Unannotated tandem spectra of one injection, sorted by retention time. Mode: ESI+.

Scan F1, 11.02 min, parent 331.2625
++++ (> 70 %): [331.2592]
++ (10–30 %): [81.0713; 119.0871; 121.0987; 133.1004; 145.0999; 147.1153; 204.1868; 207.1218; 215.1433; 249.1802]
+ (≤ 10 %): [106.0699; 131.0918; 134.1062; 150.0658; 163.1054; 183.1449; 201.1669; 211.1476; 236.1711; 237.1869; 243.1850]

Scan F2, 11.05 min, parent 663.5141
++++ (> 70 %): [524.5067; 663.5184]
+++ (30–70 %): [522.4875; 523.4976; 661.4968]
++ (10–30 %): [295.1122; 298.2774; 337.2336; 525.5092; 526.5092; 659.9250]
+ (≤ 10 %): [200.0729; 211.0411; 297.1290; 300.2583; 312.2902; 327.2909; 349.1645; 349.2663; 506.4922; 660.4299; 660.4543]

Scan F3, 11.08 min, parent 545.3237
++++ (> 70 %): [165.0891; 545.3226]
+++ (30–70 %): [116.0691; 137.0579; 417.3777]
++ (10–30 %): [154.0578; 164.9790; 202.1156; 217.0837; 227.1834; 229.1628; 237.0191; 368.3177; 395.3356; 418.3761; 501.3597; 531.4515; 542.3817; 542.4351; 543.3817; 543.4243; 543.6714]

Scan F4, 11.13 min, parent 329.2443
++++ (> 70 %): [329.2417]
++ (10–30 %): [235.0635; 263.8925; 309.1657; 327.3463]
+ (≤ 10 %): [137.1269; 139.1207; 165.1131; 183.1049; 207.1167; 213.1255; 221.2196; 252.9778; 256.1167; 266.9533; 281.9103; 285.2257; 288.1717; 295.1910; 297.1265; 299.2647; 327.1953]

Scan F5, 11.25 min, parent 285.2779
++++ (> 70 %): [285.2794]
++ (10–30 %): [79.0532; 101.1091]
+ (≤ 10 %): [83.0503; 83.0835; 85.0984; 89.0633; 103.0731; 117.0902; 131.1068; 133.1022; 163.1456; 225.1256; 233.9036; 238.8836; 249.1803; 261.8899]

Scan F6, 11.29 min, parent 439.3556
++++ (> 70 %): [439.3520]
+++ (30–70 %): [175.1483; 393.3515]
++ (10–30 %): [97.0676; 102.9750; 109.0991; 121.1040; 123.1156; 125.0612; 125.0976; 145.0941; 151.0756; 159.1167; 163.1488; 171.1142; 179.1002; 215.1800; 229.1202; 337.2798; 349.1762; 357.2789; 363.2849]

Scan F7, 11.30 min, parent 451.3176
++++ (> 70 %): [183.0409]
+++ (30–70 %): [155.0101; 451.3182]
++ (10–30 %): [95.0864; 127.0132]
+ (≤ 10 %): [81.0371; 83.0860; 98.9837; 123.0421; 137.1310; 155.1844; 184.0467; 216.1315; 249.2561; 250.2600; 251.2721; 311.1198; 325.3075; 431.3809; 449.3716]

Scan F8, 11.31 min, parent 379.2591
++++ (> 70 %): [379.2619]
++ (10–30 %): [176.9685]
+ (≤ 10 %): [81.0658; 109.1090; 161.1237; 175.0304; 180.9653; 183.2103; 194.0834; 216.1813; 219.1647; 236.9876; 278.0179; 282.0383; 370.7455; 375.2762; 377.2945]

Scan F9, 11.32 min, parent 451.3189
++++ (> 70 %): [155.0086; 183.0409]
+++ (30–70 %): [98.9819; 451.3179]
++ (10–30 %): [83.0843; 123.0423; 184.0444; 449.3054; 449.3928]
+ (≤ 10 %): [86.0989; 98.0996; 115.0754; 139.1455; 154.0831; 154.9476; 165.0912; 216.1366; 250.2611; 264.2678; 280.1091; 325.3179; 432.4008]

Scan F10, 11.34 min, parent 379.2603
++++ (> 70 %): [379.2602]
++ (10–30 %): [236.9895]
+ (≤ 10 %): [84.0821; 91.0506; 117.0667; 121.1035; 123.1120; 147.1160; 147.9566; 156.1751; 160.9731; 189.1613; 196.9754; 199.0027; 238.9901; 244.1756; 247.1392; 273.1447; 280.0078; 280.1676; 336.7132; 377.3113]

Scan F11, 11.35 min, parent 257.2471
++++ (> 70 %): [229.2169; 257.2482]
+++ (30–70 %): [247.2244]
++ (10–30 %): [230.2231]
+ (≤ 10 %): [83.0501; 85.0999; 89.0608; 111.0813; 111.1143; 117.0990; 131.1118; 145.1194; 153.1232; 153.1427; 228.0728; 237.1292; 248.2309]

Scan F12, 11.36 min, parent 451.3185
++++ (> 70 %): [155.0104; 183.0417]
++ (10–30 %): [123.0438; 449.4042; 451.3188]
+ (≤ 10 %): [97.0995; 98.9813; 127.0163; 184.0468; 199.0355; 325.3107; 431.3956; 449.2971; 449.3318]

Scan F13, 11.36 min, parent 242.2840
++++ (> 70 %): [242.2815]
++ (10–30 %): [107.0842; 111.1162; 171.1174; 227.1311]
+ (≤ 10 %): [133.1015; 199.2215]

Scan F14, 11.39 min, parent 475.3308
++++ (> 70 %): [258.1844]
++ (10–30 %): [259.1894; 473.3011]
+ (≤ 10 %): [187.1005; 215.1294; 228.1368; 242.1567]

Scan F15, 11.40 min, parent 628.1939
++++ (> 70 %): [225.0434; 355.0671; 371.1021]
+++ (30–70 %): [223.0614; 285.0090; 299.0581]
++ (10–30 %): [121.0989; 149.0442; 248.1265; 267.0016; 281.0512; 288.0089; 297.0763; 300.0649; 336.3022; 341.0168; 356.0721; 359.0288; 372.0959; 373.1041; 445.1111; 448.3681]

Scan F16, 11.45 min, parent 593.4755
++++ (> 70 %): [593.4736]
++ (10–30 %): [321.2433; 590.4393]
+ (≤ 10 %): [85.0291; 143.0539; 147.0421; 152.0832; 161.0551; 179.0700; 195.1029; 295.2238; 308.1346; 315.3003; 336.1565; 403.1758; 509.2867; 572.5081; 573.4085; 573.4832; 579.8045; 585.3141; 591.4619]

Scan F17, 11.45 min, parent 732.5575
++++ (> 70 %): [184.0717]
+++ (30–70 %): [570.5059; 732.5562]
++ (10–30 %): [124.9988; 262.2523; 280.2627; 552.4957; 571.5197]
+ (≤ 10 %): [87.0425; 185.0762; 263.2574; 264.2661; 298.2769; 534.4907; 553.5029; 729.5038; 730.5627]

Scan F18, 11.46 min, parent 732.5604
++++ (> 70 %): [184.0721]
+++ (30–70 %): [570.5118; 732.5583]
++ (10–30 %): [262.2498; 280.2592; 298.2728; 534.4891; 552.5020; 553.4997; 571.5134]
+ (≤ 10 %): [137.1304; 252.2678; 264.2723; 272.2495; 282.2772; 316.2934; 378.2877; 430.3240; 571.4704; 572.5175; 593.2750; 729.5049]

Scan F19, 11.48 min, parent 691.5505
++++ (> 70 %): [355.2614]
++ (10–30 %): [356.2628; 373.2738; 637.5244]
+ (≤ 10 %): [159.1169; 227.1447; 245.1515; 264.2700; 313.2866; 337.2537; 357.2690; 638.5167; 655.5305; 656.5356]

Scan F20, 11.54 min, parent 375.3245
++++ (> 70 %): [123.0429; 375.3297]
++ (10–30 %): [109.1018; 113.0582; 117.0712; 122.0580; 138.0953; 149.0932; 153.0163; 162.9067; 169.1930; 177.1279; 179.1414; 188.1159; 191.1763; 201.1622; 236.1708; 263.2013; 287.2435; 297.2414; 305.2379; 351.1172]

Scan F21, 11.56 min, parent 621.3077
++++ (> 70 %): [619.4930; 621.3076]
++ (10–30 %): [321.2416; 461.2303; 561.2820; 563.2879; 604.4624; 605.4495; 618.4491; 619.3640; 619.4071]
+ (≤ 10 %): [87.0406; 101.0987; 137.0606; 202.1226; 233.1791; 276.1826; 450.3069; 505.2270; 520.0082; 533.2607; 562.2830]

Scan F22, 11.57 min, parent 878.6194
++++ (> 70 %): [554.5122]
+++ (30–70 %): [536.5012]
++ (10–30 %): [282.2860; 427.3569; 449.3430; 537.5068; 555.5167; 556.5225]
+ (≤ 10 %): [136.9628; 142.1282; 186.0725; 247.2386; 252.2651; 264.2649; 272.2593; 285.2351; 300.2860; 428.3544; 450.3399; 538.5029; 874.5538; 878.6266]

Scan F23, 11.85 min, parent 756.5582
++++ (> 70 %): [756.5593]
+++ (30–70 %): [184.0725]

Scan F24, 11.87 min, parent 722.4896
++++ (> 70 %): [663.4535; 685.4354]
+++ (30–70 %): [184.0721; 439.2062; 495.2668; 551.3279; 607.3917; 664.4581]
++ (10–30 %): [327.0810; 383.1414; 440.2038; 496.2676; 552.3393; 608.3962; 686.4367]
+ (≤ 10 %): [185.0766; 251.0493; 384.1443; 665.4589; 719.5816]

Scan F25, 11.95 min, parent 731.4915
++++ (> 70 %): [184.0727; 687.4435]
+++ (30–70 %): [686.4361]
++ (10–30 %): [731.4891]
+ (≤ 10 %): [87.0416; 137.0589; 282.2743; 308.2935; 313.2745; 339.2842; 555.5255; 572.5246; 664.4622; 687.8737; 688.4409; 728.5464; 729.5411]

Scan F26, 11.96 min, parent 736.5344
++++ (> 70 %): [736.5344]
+++ (30–70 %): [184.0733]
++ (10–30 %): [572.5223; 733.5319]
+ (≤ 10 %): [95.0510; 117.0888; 201.0625; 215.1712; 277.2141; 279.2362; 291.1995; 291.2177; 299.2525; 313.2737; 450.2666; 491.5199; 497.2710; 554.5130; 568.4823; 633.4265; 732.5511; 734.5635]

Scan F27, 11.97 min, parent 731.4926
++++ (> 70 %): [686.4406; 687.4411]
+++ (30–70 %): [184.0745]
++ (10–30 %): [688.4403; 731.4989]
+ (≤ 10 %): [124.9982; 282.2898; 313.2709; 355.2671; 365.2018; 392.2971; 440.2028; 568.5477; 607.3964; 663.4637; 689.4513; 728.5359; 729.5163]

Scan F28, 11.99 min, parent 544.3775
++++ (> 70 %): [216.1379]
+++ (30–70 %): [201.1146]
++ (10–30 %): [217.1398]
+ (≤ 10 %): [172.0763; 173.0807; 186.0898; 202.1192; 501.3569; 541.5407; 544.3774]

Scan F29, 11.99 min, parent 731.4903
++++ (> 70 %): [686.4340; 687.4385]
+++ (30–70 %): [184.0717; 731.4909]
++ (10–30 %): [685.4310; 688.4423]
+ (≤ 10 %): [148.1216; 175.0962; 185.0752; 219.1720; 238.1780; 313.2769; 356.2729; 395.3035; 420.3430; 450.3730; 453.3605; 458.0608; 554.5222; 568.5399; 727.9632; 729.5033]

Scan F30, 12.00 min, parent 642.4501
++++ (> 70 %): [624.4421; 642.4511]
+++ (30–70 %): [347.2556; 472.2836; 625.4431]
++ (10–30 %): [321.2396; 325.2716; 336.1591; 349.1656; 364.1942; 404.2206; 473.2841; 609.4164; 626.4166]
+ (≤ 10 %): [202.1205; 216.1377; 279.2272; 307.2664; 326.2801; 348.2601; 350.1710; 376.1901]

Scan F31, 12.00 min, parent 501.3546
++++ (> 70 %): [501.3556]
++ (10–30 %): [375.2885]
+ (≤ 10 %): [83.0870; 99.0460; 145.0840; 150.0332; 151.0721; 189.1638; 199.0093; 220.0351; 254.1557; 288.1284; 336.1201; 364.3335; 374.3094; 375.2508; 376.2857; 387.1380; 442.3219; 472.3947; 490.2212; 499.3040]

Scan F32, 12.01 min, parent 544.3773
++++ (> 70 %): [216.1376]
+++ (30–70 %): [201.1137]
++ (10–30 %): [217.1409]
+ (≤ 10 %): [172.0737; 173.0865; 188.1062; 202.1159; 218.1503; 311.2913; 460.2522; 487.7745; 541.2895; 541.5540; 542.5486; 544.3704]

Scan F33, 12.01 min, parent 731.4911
++++ (> 70 %): [687.4412]
+++ (30–70 %): [184.0733; 686.4352]
++ (10–30 %): [688.4541; 731.4890]
+ (≤ 10 %): [95.0826; 118.0889; 185.0770; 201.1301; 285.2383; 313.2751; 339.2838; 383.1409; 421.1341; 495.2653; 551.3322; 589.5369; 607.3950; 704.4498; 711.5971; 728.5842; 729.5303]

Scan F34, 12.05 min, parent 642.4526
++++ (> 70 %): [347.2548]
+++ (30–70 %): [321.2385; 325.2715]
++ (10–30 %): [216.1360; 307.2621; 326.2757; 348.2583; 472.2826; 624.4411; 640.3976; 642.4564]
+ (≤ 10 %): [123.1151; 201.1131; 261.2216; 279.2350; 308.2627; 322.2439; 349.1634; 350.1840; 625.4597; 626.4187; 639.4521]

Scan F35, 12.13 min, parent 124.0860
++++ (> 70 %): [124.0860]
+ (≤ 10 %): [115.9613]

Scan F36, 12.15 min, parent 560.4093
++++ (> 70 %): [560.4099]
++ (10–30 %): [294.1105; 295.1227; 308.1260; 378.2065; 446.2616]
+ (≤ 10 %): [174.0893; 278.1163; 280.1287; 293.1012; 309.1350; 322.1465; 336.1626; 350.1775; 351.1700; 364.1846; 392.2240; 406.2290; 420.2507; 448.2820; 503.3318; 545.3832]

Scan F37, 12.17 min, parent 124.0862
++++ (> 70 %): [124.0863]
++ (10–30 %): [123.9653]
+ (≤ 10 %): [124.0379]

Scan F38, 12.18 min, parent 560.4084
++++ (> 70 %): [560.4102]
++ (10–30 %): [294.1153; 308.1281; 392.2222]
+ (≤ 10 %): [188.1036; 190.0013; 279.2345; 282.1139; 284.2997; 294.2791; 336.1552; 350.1736; 352.2534; 378.2060; 393.2209; 448.2859; 502.3399; 516.3531; 541.4641; 544.3873; 546.3950; 557.3784]

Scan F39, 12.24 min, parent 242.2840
++++ (> 70 %): [242.2849]
++ (10–30 %): [74.9703]
+ (≤ 10 %): [109.0628; 209.0860; 239.8978]

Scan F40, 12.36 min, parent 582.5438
++++ (> 70 %): [264.2690]
+++ (30–70 %): [564.5359]
++ (10–30 %): [252.2752; 263.2376; 265.2729; 281.2463; 282.2805; 565.5364]
+ (≤ 10 %): [135.1146; 151.1474; 181.1584; 195.0681; 283.2814; 543.4750; 546.5245; 566.5394; 579.5179; 580.5267]

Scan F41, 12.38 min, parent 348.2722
++++ (> 70 %): [106.0642]
+ (≤ 10 %): [107.0653; 137.1303; 144.9814; 151.0709; 157.0867; 165.0527; 209.0278; 224.0585; 235.1271; 254.0839; 283.1618; 284.2965; 286.1858; 315.1655; 315.2955; 346.2769; 346.3471]

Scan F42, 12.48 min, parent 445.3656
++++ (> 70 %): [445.3620]
+++ (30–70 %): [83.0870]
++ (10–30 %): [97.1003; 109.1014; 137.0591; 139.0747; 151.0749; 165.0901; 179.1073; 219.1412; 221.1142; 259.2082; 301.2019; 305.2119; 385.3425; 399.3572; 403.3571; 417.3777; 427.3510; 442.2820; 443.3058; 443.3524]

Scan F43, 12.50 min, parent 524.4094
++++ (> 70 %): [524.4114]
+++ (30–70 %): [300.2322]
++ (10–30 %): [201.1145; 202.1201; 216.1376; 384.2554; 400.2863; 401.2827; 503.4687; 508.4727]
+ (≤ 10 %): [81.0719; 111.1138; 188.1098; 190.1269; 217.1417; 229.1395; 230.1561; 301.2401; 311.2275; 340.2327; 508.3634; 522.5963]

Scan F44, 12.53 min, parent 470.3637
++++ (> 70 %): [216.1367; 470.3644]
+++ (30–70 %): [188.1090; 234.1484]
++ (10–30 %): [173.0826]
+ (≤ 10 %): [79.0533; 119.0771; 123.9963; 172.0738; 189.1096; 189.1285; 198.0819; 203.0248; 204.1512; 208.1769; 217.1394; 236.1588; 313.2982; 404.8075; 468.2630; 468.3528; 468.4037]

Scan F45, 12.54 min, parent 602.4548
++++ (> 70 %): [602.4553]
++ (10–30 %): [204.1046; 348.1565; 446.2755]
+ (≤ 10 %): [125.0963; 277.1964; 277.2224; 322.1367; 323.1439; 323.2581; 334.1420; 334.2395; 405.2284; 432.2483; 474.3005; 502.3523; 516.3682; 530.3672; 572.4185; 587.4308; 599.4537; 600.4569]

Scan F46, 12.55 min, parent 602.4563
++++ (> 70 %): [602.4579]
+ (≤ 10 %): [121.1021; 175.1114; 277.2161; 285.2204; 307.2666; 322.1457; 323.1463; 323.2577; 334.2388; 348.1586; 376.1857; 404.2286; 446.2849; 474.3022; 502.3443; 516.3483; 585.5101; 599.4617; 599.5245; 600.4253; 600.4685]

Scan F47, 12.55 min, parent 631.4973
++++ (> 70 %): [616.4722]
+++ (30–70 %): [617.4754]
++ (10–30 %): [350.1734; 618.4810]
+ (≤ 10 %): [136.0741; 164.0691; 283.1211; 628.5013; 629.4550; 629.4987; 631.4993]

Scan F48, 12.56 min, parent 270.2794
++++ (> 70 %): [270.2804]
++ (10–30 %): [133.9728; 139.9929; 168.1358; 189.1066; 210.0995; 216.0757; 268.2648]
+ (≤ 10 %): [85.0955; 141.0000; 207.2101; 212.2033; 233.1566; 252.2231]

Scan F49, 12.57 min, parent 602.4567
++++ (> 70 %): [602.4570]
++ (10–30 %): [348.1597; 516.3472]
+ (≤ 10 %): [135.0776; 204.1006; 215.1442; 253.2131; 285.2249; 323.1590; 323.2546; 324.1503; 324.2889; 334.1441; 334.2433; 362.1772; 376.1961; 474.3032; 572.3997; 587.4467; 587.5091; 599.4520; 600.4573]

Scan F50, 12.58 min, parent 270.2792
++++ (> 70 %): [270.2798]
++ (10–30 %): [268.2636]
+ (≤ 10 %): [88.0742; 101.0446; 117.0652; 137.0962; 148.0912; 211.0135; 227.2549; 253.2040; 267.8180]

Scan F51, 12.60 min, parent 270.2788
++++ (> 70 %): [270.2802]
+ (≤ 10 %): [226.2511; 255.0880]

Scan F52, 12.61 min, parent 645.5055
++++ (> 70 %): [645.5068]
+ (≤ 10 %): [89.0566; 108.0887; 125.0950; 145.1049; 183.1743; 204.1016; 216.1376; 232.1334; 262.2537; 337.2331; 351.1823; 480.5860; 494.7785; 509.4561; 607.5800; 626.5209; 642.4812; 642.5380; 643.4264; 643.4967; 643.6171]

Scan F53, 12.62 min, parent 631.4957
++++ (> 70 %): [616.4740]
+++ (30–70 %): [617.4765]
++ (10–30 %): [618.4722; 629.5223]
+ (≤ 10 %): [95.0829; 164.0735; 227.1815; 430.3729; 617.5311; 628.5098; 629.4798]

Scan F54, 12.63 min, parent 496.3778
++++ (> 70 %): [216.1381; 234.1482; 496.3771]
+++ (30–70 %): [188.1063]
++ (10–30 %): [217.1394; 218.1187; 235.1526]
+ (≤ 10 %): [173.0846; 189.1091; 189.1266; 190.0886; 219.1195; 453.3367]

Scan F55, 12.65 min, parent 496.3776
++++ (> 70 %): [496.3783]
+++ (30–70 %): [188.1067; 216.1376; 234.1479]
++ (10–30 %): [217.1416; 235.1518]
+ (≤ 10 %): [159.1036; 173.0810; 189.1100; 190.0864; 217.1250; 218.1196; 219.1265]

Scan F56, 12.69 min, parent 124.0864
++++ (> 70 %): [124.0864]
++ (10–30 %): [124.0661]
+ (≤ 10 %): [123.0613; 123.0911; 123.9038]

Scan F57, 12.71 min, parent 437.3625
++++ (> 70 %): [177.0932]
+++ (30–70 %): [85.0993; 141.1644; 151.0745; 165.0893; 173.0937; 179.1045; 191.1055; 247.1699; 279.1984; 293.2119; 391.3175; 437.3679]
++ (10–30 %): [113.1309; 163.0729; 195.0990; 201.1270; 219.1346; 223.1368; 265.1790; 321.2369; 373.3126]

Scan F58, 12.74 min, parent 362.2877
++++ (> 70 %): [106.0639]
++ (10–30 %): [121.1025; 159.1150; 169.1092; 184.0736; 251.0470; 315.1378; 326.7483; 329.2637; 330.0468; 338.2418; 341.7177; 343.1697]
+ (≤ 10 %): [109.0985; 110.1016; 189.0058; 199.1681; 200.0070; 241.9196; 285.1389; 314.1832; 318.8708]

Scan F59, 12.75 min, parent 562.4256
++++ (> 70 %): [562.4258]
++ (10–30 %): [295.1195; 308.1239; 559.3776]
+ (≤ 10 %): [85.1006; 262.2537; 294.1118; 309.1299; 350.1769; 378.2016; 392.2264; 406.2546; 407.2476; 420.2532; 434.2670; 462.2957; 542.4900; 546.3907; 547.4050; 548.4124; 559.5180; 560.3843]

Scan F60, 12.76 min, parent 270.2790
++++ (> 70 %): [270.2801]
+ (≤ 10 %): [123.1209; 157.0608; 226.8951; 237.1131]

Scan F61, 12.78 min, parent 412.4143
++++ (> 70 %): [412.4160]
+++ (30–70 %): [395.3847]
++ (10–30 %): [109.0996; 111.1179; 123.1130; 137.0567; 157.0992; 193.0794; 299.2740; 331.3561; 357.2066; 383.3556; 396.3823]
+ (≤ 10 %): [81.0682; 100.0741; 148.1101; 150.1355; 166.0844; 215.1768; 223.0876; 292.1591; 395.2471]

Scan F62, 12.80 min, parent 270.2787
++++ (> 70 %): [270.2782]
+ (≤ 10 %): [99.1076; 123.0429; 227.2641; 246.0177; 251.1273; 254.2520]

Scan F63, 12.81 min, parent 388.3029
++++ (> 70 %): [106.0644]
++ (10–30 %): [107.0695]
+ (≤ 10 %): [137.0600; 388.2979]

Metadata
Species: Mus musculus
Mass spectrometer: Bruker impact HD (Q-TOF)
Preparation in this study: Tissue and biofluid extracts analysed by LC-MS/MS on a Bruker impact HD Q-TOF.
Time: embryonic day 17.5
Dataset: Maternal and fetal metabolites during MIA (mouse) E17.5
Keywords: Microbiome, pregnancy, fetomaternal
